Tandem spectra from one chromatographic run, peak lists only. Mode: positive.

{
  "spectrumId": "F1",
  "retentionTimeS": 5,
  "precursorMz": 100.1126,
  "mz": [55.0553, 83.0835, 100.1089],
  "h": [981, 800, 1000]
}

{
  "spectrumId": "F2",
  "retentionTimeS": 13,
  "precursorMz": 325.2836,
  "mz": [88.1092, 100.1087, 127.0800, 163.1421, 180.1669, 181.0529, 208.1613, 223.0985, 224.0951, 226.1703, 238.1446, 283.1573, 308.1556, 308.2455],
  "h": [254, 74, 54, 61, 396, 62, 1000, 71, 83, 151, 95, 52, 46, 472]
}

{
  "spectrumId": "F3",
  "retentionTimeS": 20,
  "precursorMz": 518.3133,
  "mz": [89.0610, 103.0396, 133.0859, 147.0632, 147.1003, 177.1139, 198.0955, 235.1193, 465.2840, 483.2435, 483.2882, 501.2925, 509.7900, 518.3181],
  "h": [31, 32, 38, 20, 16, 36, 14, 17, 120, 15, 98, 225, 20, 1000]
}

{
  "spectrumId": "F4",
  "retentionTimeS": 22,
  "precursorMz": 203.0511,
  "mz": [82.9447, 96.9214, 100.0761, 104.9929, 120.9654, 126.0899, 150.0639, 162.0479, 185.0768, 185.1291, 186.0820, 186.1091, 203.0524],
  "h": [9, 16, 46, 8, 179, 10, 12, 11, 15, 13, 33, 11, 1000]
}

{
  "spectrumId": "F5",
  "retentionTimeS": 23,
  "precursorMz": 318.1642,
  "mz": [136.9397, 137.9427, 176.0067, 218.9421, 219.9463, 234.9161, 235.9174, 235.9266, 257.9858, 265.1689, 283.1523, 283.1872, 301.1683, 301.1927],
  "h": [1000, 483, 58, 238, 490, 84, 128, 83, 128, 52, 76, 55, 97, 51]
}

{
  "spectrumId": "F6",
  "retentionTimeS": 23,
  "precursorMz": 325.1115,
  "mz": [112.8977, 114.8935, 136.9379, 150.9830, 160.9030, 166.9484, 168.9470, 226.9856, 243.0185, 243.0826, 265.0226, 265.0625, 287.0055, 325.1085],
  "h": [71, 218, 72, 52, 58, 428, 198, 305, 295, 92, 1000, 41, 149, 298]
}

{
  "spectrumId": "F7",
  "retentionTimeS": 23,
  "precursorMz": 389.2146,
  "mz": [112.8963, 114.8923, 166.9505, 209.0078, 224.9875, 257.1719, 291.0384, 291.0862, 291.1190, 306.9106, 307.0911, 351.0982, 353.0949],
  "h": [42, 147, 63, 78, 50, 70, 185, 99, 117, 79, 1000, 160, 54]
}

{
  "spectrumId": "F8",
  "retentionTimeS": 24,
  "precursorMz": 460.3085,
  "mz": [89.0614, 171.0998, 255.1563, 257.1759, 280.0847, 296.0592, 361.9137, 378.1360, 385.2544, 411.2358, 425.2528, 442.2854, 443.2724, 460.3154],
  "h": [77, 84, 249, 822, 79, 100, 120, 154, 83, 107, 1000, 194, 897, 524]
}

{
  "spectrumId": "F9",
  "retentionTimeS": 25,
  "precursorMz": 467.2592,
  "mz": [321.2589, 339.2676, 414.2978, 432.3083, 450.3197, 467.2561],
  "h": [39, 72, 575, 282, 319, 1000]
}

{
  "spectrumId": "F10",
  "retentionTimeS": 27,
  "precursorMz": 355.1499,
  "mz": [114.8958, 136.9391, 138.9333, 255.0655, 257.0856, 257.1148, 273.0471, 284.2167, 294.9269, 295.0566, 302.2193, 319.2315, 338.2310, 355.1506],
  "h": [10, 18, 13, 15, 12, 15, 11, 10, 69, 10, 11, 16, 13, 1000]
}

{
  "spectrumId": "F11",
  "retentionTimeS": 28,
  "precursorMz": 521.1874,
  "mz": [171.0998, 229.1395, 230.1467, 258.1744, 316.2165, 428.2677, 486.3128, 504.3163, 504.3370, 521.1875],
  "h": [24, 46, 35, 27, 41, 48, 535, 48, 37, 1000]
}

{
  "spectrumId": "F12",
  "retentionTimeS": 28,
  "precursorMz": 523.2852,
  "mz": [137.0707, 425.1336, 523.2823],
  "h": [54, 1000, 935]
}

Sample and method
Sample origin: Homo sapiens
Sample: clinical group: Sudden Infant Death Syndrome; method: positive mode; material: postmortem serum
Title: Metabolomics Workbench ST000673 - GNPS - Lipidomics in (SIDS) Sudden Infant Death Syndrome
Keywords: Metabolomics Workbench, ST000673, MS analysis
Repository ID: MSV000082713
